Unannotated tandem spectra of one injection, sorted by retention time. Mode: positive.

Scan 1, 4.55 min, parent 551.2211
strong (>30%): 515.164 532.231 533.140 534.167 542.107
medium (5-30%): 390.072 420.371 435.312 436.267 438.181 453.142 460.106 464.304 467.055 471.127 485.255 522.177 523.147

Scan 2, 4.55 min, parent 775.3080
strong (>30%): 757.274 758.280
medium (5-30%): 436.192 493.238 508.313 547.003 550.256 565.262 603.244 607.310 633.229 660.297 661.231 678.115 679.312 718.358 747.272 748.202

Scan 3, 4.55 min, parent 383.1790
strong (>30%): 286.106
medium (5-30%): 171.067 173.109 211.109 287.080
weak (<5%): 116.084 142.107 268.002 269.030 280.004 287.904 296.146 366.175

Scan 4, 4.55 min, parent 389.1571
strong (>30%): 318.106 361.139
medium (5-30%): 177.133 185.133 204.956 206.071 236.991 242.060 276.143 294.013 319.110 362.102 371.159
weak (<5%): 170.996 273.149 277.093 316.835 345.295

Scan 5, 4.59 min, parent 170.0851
strong (>30%): 112.075
medium (5-30%): 84.024 100.096 140.109 142.022 152.047
weak (<5%): 113.110

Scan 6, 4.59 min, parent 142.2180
strong (>30%): 86.023 115.100
medium (5-30%): 57.007 69.030 73.877 115.863 118.018
weak (<5%): 122.162 127.102 128.124

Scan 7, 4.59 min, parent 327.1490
strong (>30%): 219.077 237.124 309.143
medium (5-30%): 195.095 197.098 207.115 209.106 220.121 221.106 222.122 236.125 238.084 261.169 267.122 279.147 298.124 308.114 310.102

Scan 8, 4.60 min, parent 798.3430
strong (>30%): 534.215 732.317 762.283 763.268
medium (5-30%): 229.196 447.202 477.233 492.218 496.205 504.180 516.169 535.207 570.172 631.287 700.285 733.292 744.283 745.279

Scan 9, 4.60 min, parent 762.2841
strong (>30%): 534.229 744.231 745.216
medium (5-30%): 229.078 441.242 449.229 472.256 477.227 498.150 516.217 535.174 631.363 700.184 701.381 718.140 719.359 732.154 743.194

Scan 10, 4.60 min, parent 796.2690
strong (>30%): 731.283 760.240 761.264 778.315 779.234
medium (5-30%): 488.304 644.203 664.220 682.295 721.260 725.232 730.225 739.116 742.180 743.329 750.342 752.229 766.874

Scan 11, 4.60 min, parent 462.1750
strong (>30%): 396.108 419.229 443.163 444.158 445.170
medium (5-30%): 234.248 258.059 350.199 397.187 414.218 416.085 420.093 426.173 427.059 433.138 434.112 435.160 453.299

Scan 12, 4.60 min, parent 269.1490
strong (>30%): 115.073 155.066 251.173
medium (5-30%): 127.052 155.925 212.104 252.064
weak (<5%): 115.907 172.224 182.088 211.264 240.116 253.020

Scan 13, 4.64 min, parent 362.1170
strong (>30%): 236.059
medium (5-30%): 237.042 262.073 292.150 302.124 320.140 334.104 343.179 344.114
weak (<5%): 246.040 260.023 268.058 274.118 276.042 316.076 319.048 335.086 345.107

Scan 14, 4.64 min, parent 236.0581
strong (>30%): 176.119
medium (5-30%): 120.060 147.998 177.104
weak (<5%): 108.985 120.922 208.118 218.033

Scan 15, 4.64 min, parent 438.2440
strong (>30%): 410.237 411.250 420.203
medium (5-30%): 256.133 268.222 325.132 341.172 353.184 393.173 421.156
weak (<5%): 223.241 228.119 313.112 323.117 341.954 354.086 394.315

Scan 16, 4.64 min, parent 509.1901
strong (>30%): 250.043 481.290 490.240 491.185 492.191
medium (5-30%): 222.206 245.059 355.040 396.175 412.364 434.299 438.287 445.101 461.137 464.179 465.116 472.245 482.230

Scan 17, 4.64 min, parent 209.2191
strong (>30%): 84.101 125.063 181.160
medium (5-30%): 70.064 112.077 153.041
weak (<5%): 97.062 126.034 180.224 182.118

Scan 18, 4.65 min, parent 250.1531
strong (>30%): 191.170 209.132 232.161
medium (5-30%): 137.049 204.089 208.181 210.100 222.141 223.246 233.179 234.158
weak (<5%): 178.851 192.045 205.155 206.217 231.190

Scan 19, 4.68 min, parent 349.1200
strong (>30%): 229.117 331.073 332.060
medium (5-30%): 202.090 247.060 259.074 271.096 276.131 333.112
weak (<5%): 144.152 254.078 258.078 296.136 301.127 313.084 314.040 321.144 330.169

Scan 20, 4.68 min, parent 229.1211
strong (>30%): 156.057 168.117 183.066
medium (5-30%): 157.031 169.063 184.012 185.107 201.143
weak (<5%): 144.137 211.092 212.048

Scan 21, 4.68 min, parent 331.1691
strong (>30%): 271.109
medium (5-30%): 202.093 228.093 229.024 230.072 253.069 254.053 258.123 267.125 272.098 283.137 285.070 295.085 301.121 313.149 314.050
weak (<5%): 241.174 270.171

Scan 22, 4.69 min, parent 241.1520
strong (>30%): 182.081 195.099 211.107 223.113
medium (5-30%): 183.088 196.069 212.114 224.110
weak (<5%): 213.055

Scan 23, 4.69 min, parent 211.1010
strong (>30%): 182.142 183.091
medium (5-30%): 193.127
weak (<5%): 83.983 166.123 184.014

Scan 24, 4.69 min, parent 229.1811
strong (>30%): 100.129
medium (5-30%): 82.110 130.070 141.124 144.052 185.127 193.143 200.074 211.143 212.163
weak (<5%): 101.036 112.054 119.995 186.034 201.249 202.132

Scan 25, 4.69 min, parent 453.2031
strong (>30%): 425.242 426.265 435.271 436.200
medium (5-30%): 297.227 311.090 323.078 325.209 351.126 354.134 382.156 383.242 395.139 408.204 434.451
weak (<5%): 254.088 396.198 424.242

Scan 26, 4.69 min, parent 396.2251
strong (>30%): 368.178
medium (5-30%): 169.093 254.126 297.094 325.186 369.131 378.246
weak (<5%): 115.107 197.161 240.205 268.103 323.053 350.261 351.043 367.236 379.044

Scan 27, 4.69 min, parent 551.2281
strong (>30%): 522.177 532.271 533.259 534.169 541.330 542.453
medium (5-30%): 378.160 409.077 437.196 449.072 481.284 506.202 507.190 514.198 515.269 521.234 523.198 524.131

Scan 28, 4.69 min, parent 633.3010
strong (>30%): 562.262
medium (5-30%): 434.220 491.260 563.226 605.300
weak (<5%): 406.215 435.374 492.377 534.284 564.076 606.366 615.284

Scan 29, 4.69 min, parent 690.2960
strong (>30%): 491.229 562.255 633.304 634.289 662.282
medium (5-30%): 406.184 434.188 435.183 453.243 492.270 534.307 563.189 663.375 672.271 673.290
weak (<5%): 508.234 615.255 671.224

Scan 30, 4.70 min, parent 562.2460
strong (>30%): 491.238 534.247
medium (5-30%): 434.203 492.219 535.194
weak (<5%): 406.256 435.169 493.381

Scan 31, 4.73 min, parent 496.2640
strong (>30%): 229.103 286.125 409.188
medium (5-30%): 155.029 287.096 296.180 337.310 365.198 410.231 478.309 479.206
weak (<5%): 156.060 268.151 301.049 324.165 381.210 404.021 477.330

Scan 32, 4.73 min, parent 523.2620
strong (>30%): 505.273
medium (5-30%): 479.182 495.288 506.222
weak (<5%): 313.104 325.175 408.351 422.173 461.295 477.148 487.253 496.242 507.228

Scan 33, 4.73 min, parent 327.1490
strong (>30%): 237.115
medium (5-30%): 195.064 197.102 207.039 209.162 211.079 219.072 220.053 221.149 236.083 238.080 249.062 263.135 267.085 299.077 309.132 310.178
weak (<5%): 261.014

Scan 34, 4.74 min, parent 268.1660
strong (>30%): 240.155
medium (5-30%): 86.106 155.121
weak (<5%): 211.080 240.879

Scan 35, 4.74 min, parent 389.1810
strong (>30%): 323.186 371.204
medium (5-30%): 245.240 324.143 353.215 370.166 372.209
weak (<5%): 340.116 341.092 345.084 354.145 360.076

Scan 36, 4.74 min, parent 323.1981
strong (>30%): 164.107 210.126 277.176
medium (5-30%): 95.988 165.138 211.004 278.204
weak (<5%): 278.975 305.201

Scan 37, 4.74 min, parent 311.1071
strong (>30%): 221.102 263.111 265.101 266.141 283.128 284.190 293.033 294.131
medium (5-30%): 195.115 196.090 214.070 233.041 234.062 251.040 267.005 269.146 295.051 302.252

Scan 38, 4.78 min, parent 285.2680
strong (>30%): 195.190
medium (5-30%): 196.084 207.156 225.144 249.147 267.118
weak (<5%): 208.106 221.190 224.142 226.113 237.111 255.117 268.098

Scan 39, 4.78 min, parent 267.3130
strong (>30%): 182.068 197.108 207.103 208.145 221.127 223.104 237.136 249.072
medium (5-30%): 183.054 195.128 206.113 209.086 222.203 224.111 238.127 239.131 240.217 250.078

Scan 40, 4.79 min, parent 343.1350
strong (>30%): 155.088 189.112
medium (5-30%): 127.074 268.116
weak (<5%): 190.052 325.004

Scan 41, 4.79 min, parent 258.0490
strong (>30%): 148.992 216.018 217.029
medium (5-30%): 137.026 172.068 177.033 197.119 204.018 218.067 230.091 231.016 243.107
weak (<5%): 149.935 189.011 198.090 212.107 215.102 240.037

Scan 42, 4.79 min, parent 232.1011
strong (>30%): 190.021
medium (5-30%): 136.067 147.078 162.984 185.155 186.019 186.963 190.960 198.057 199.138 200.240 203.193 204.058 214.074 215.231
weak (<5%): 160.024 163.855 213.151

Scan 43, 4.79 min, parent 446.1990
strong (>30%): 418.198
medium (5-30%): 188.102 242.095 299.068 419.228 428.149
weak (<5%): 375.003 401.151

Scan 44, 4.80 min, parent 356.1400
strong (>30%): 186.125 242.089
medium (5-30%): 115.006 171.067 187.174 214.090 243.096 338.165 339.006
weak (<5%): 140.949 228.035 228.929 328.388

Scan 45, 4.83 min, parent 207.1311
strong (>30%): 193.083
medium (5-30%): 181.981 204.057
weak (<5%): 174.969 180.030 182.901 188.121 188.977 201.988 203.021

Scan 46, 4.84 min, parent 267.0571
strong (>30%): 182.111 207.107 208.093 221.131 223.115 237.084 239.110 249.089
medium (5-30%): 183.084 195.097 197.046 206.139 209.163 219.200 222.079 224.092 238.087 250.079

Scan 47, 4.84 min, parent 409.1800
strong (>30%): 343.175 391.140
medium (5-30%): 265.168 373.168 392.088
weak (<5%): 390.301

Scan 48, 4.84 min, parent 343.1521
strong (>30%): 150.076 244.102 297.167
medium (5-30%): 150.998 196.079 198.079 245.028 298.170
weak (<5%): 127.031 275.086 325.285

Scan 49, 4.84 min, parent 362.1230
strong (>30%): 236.099 320.107
medium (5-30%): 186.035 204.046 238.128 246.026 262.100 263.023 268.093 274.127 292.077 302.113 316.102 319.112 334.094 335.131 344.104 345.061

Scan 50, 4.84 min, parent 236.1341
strong (>30%): 120.068 176.009
medium (5-30%): 93.083 109.114 121.095 147.999 164.106 177.021 189.057 208.142 218.066
weak (<5%): 80.075 108.008 165.991 190.115 194.121 207.042 219.084

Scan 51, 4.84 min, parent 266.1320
strong (>30%): 209.053 238.144
medium (5-30%): 219.158 237.066 252.220
weak (<5%): 148.064 164.154 165.059 169.096 176.959 181.138 182.905 191.927 220.208 246.891

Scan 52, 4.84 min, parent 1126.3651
strong (>30%): 859.347 916.246 917.274 1108.449
medium (5-30%): 495.203 661.340 802.211 803.369 819.309 888.273 898.295 899.273 1011.228 1029.285 1030.252 1090.463 1098.302 1109.335

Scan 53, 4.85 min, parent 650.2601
strong (>30%): 480.291 614.154 632.208 633.233
medium (5-30%): 438.195 481.229 523.199 535.236 536.303 561.175 576.200 579.304 584.192 592.041 596.281 614.936 622.366 623.223

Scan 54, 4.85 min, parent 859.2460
strong (>30%): 535.268 592.296 649.175 744.178 762.262 841.312 842.310
medium (5-30%): 325.058 382.130 422.045 495.167 621.295 746.292 756.302 763.575 813.301 823.260 831.321

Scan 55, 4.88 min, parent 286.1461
strong (>30%): 127.106 155.048
medium (5-30%): 132.014 156.091
weak (<5%): 128.135 268.112

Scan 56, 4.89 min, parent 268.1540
strong (>30%): 240.145
medium (5-30%): 86.118 155.029
weak (<5%): 211.126 240.932

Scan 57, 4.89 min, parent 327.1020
strong (>30%): 219.075 237.158 309.158
medium (5-30%): 195.051 197.108 207.110 209.111 220.075 223.247 249.084 251.151 261.032 265.057 267.120 279.113 297.249 298.155 308.292

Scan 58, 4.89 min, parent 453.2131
strong (>30%): 339.131 356.160
medium (5-30%): 211.163 242.155 243.181 268.140 311.169 340.121 357.121 366.065
weak (<5%): 171.064 186.080 312.100 350.065 435.280

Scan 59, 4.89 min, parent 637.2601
strong (>30%): 609.282 619.227
medium (5-30%): 509.268 524.141 535.302 566.275 592.248 620.288
weak (<5%): 339.241 396.230 413.102 453.251 467.152 481.243 506.184 548.304 591.323 610.175

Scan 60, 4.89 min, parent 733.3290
strong (>30%): 548.218 619.345 696.316 698.296 714.393 715.346 716.266
medium (5-30%): 448.065 449.180 492.293 563.252 602.147 603.213 668.252 688.213 697.339 705.223 724.035

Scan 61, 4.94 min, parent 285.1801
strong (>30%): 195.089
medium (5-30%): 196.083 207.107 225.098 267.090
weak (<5%): 208.049 224.107 226.055 237.152 249.116 255.110 268.042

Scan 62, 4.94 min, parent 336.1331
strong (>30%): 143.018 171.074
medium (5-30%): 120.141 166.108 189.067 223.011 318.163

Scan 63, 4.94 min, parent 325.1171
strong (>30%): 228.071 240.107 297.173
medium (5-30%): 155.054 200.171 211.115 212.134 228.927 240.966 268.092 298.120
weak (<5%): 165.048 171.082 183.106 230.024 279.154 280.141 307.119

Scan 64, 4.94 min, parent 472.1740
strong (>30%): 250.165 407.164 444.190 453.174 454.206 455.140
medium (5-30%): 222.125 251.083 268.167 329.030 375.143 387.080 406.244 427.171 435.272 437.112 445.182 455.944

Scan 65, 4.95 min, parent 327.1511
strong (>30%): 219.107 237.136 309.101
medium (5-30%): 169.095 195.159 197.074 207.164 209.134 220.189 221.168 238.098 249.107 263.127 267.124 279.111 298.140 307.978 310.095

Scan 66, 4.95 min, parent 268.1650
strong (>30%): 240.148
medium (5-30%): 86.106 155.073
weak (<5%): 240.904

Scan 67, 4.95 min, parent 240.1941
strong (>30%): 86.026 155.044
medium (5-30%): 127.103 223.118
weak (<5%): 143.131 154.091 156.089 183.076

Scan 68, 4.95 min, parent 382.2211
strong (>30%): 354.243 364.189
medium (5-30%): 226.054 325.113 337.229 355.258 365.214
weak (<5%): 172.156 284.975 336.129 338.009 352.868

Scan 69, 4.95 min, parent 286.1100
strong (>30%): 155.070
medium (5-30%): 127.088 132.094 156.011
weak (<5%): 269.170

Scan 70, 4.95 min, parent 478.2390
strong (>30%): 409.159 460.162 461.208
medium (5-30%): 253.191 362.282 410.115 411.183 431.188 432.159 433.107 441.273 442.245 443.125 450.201 454.171 459.068 462.063 469.129

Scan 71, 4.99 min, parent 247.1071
strong (>30%): 229.101 230.060
medium (5-30%): 144.089 201.046 202.050
weak (<5%): 188.046 219.199

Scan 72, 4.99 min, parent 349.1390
strong (>30%): 202.081 229.126 331.091 332.067
medium (5-30%): 173.130 184.022 212.013 230.166 271.078 276.210 296.054 304.159 305.038 314.109 320.142 321.135 330.138 332.991

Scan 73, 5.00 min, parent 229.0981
strong (>30%): 156.040 168.108 183.084
medium (5-30%): 144.170 157.025 169.062 170.110 184.085 185.075 202.080 212.032
weak (<5%): 186.167 194.160 201.165 211.077

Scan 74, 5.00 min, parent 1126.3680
strong (>30%): 859.314 898.202 916.399 1108.333
medium (5-30%): 535.197 649.171 706.195 802.199 819.344 888.317 917.367 956.335 973.397 1011.238 1029.261 1030.452 1098.251 1109.368

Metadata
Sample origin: Trichophyton erinacei
Instrument: Orbitrap Fusion
Strain: IMI 101051
Extract: HP-20 resin, acetone eluate
Material: culture broth extract
Medium: Sabouraud dextrose broth
Title: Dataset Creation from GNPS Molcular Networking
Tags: Hedgehog, Trichophyton, Benzylpenicillin
Repository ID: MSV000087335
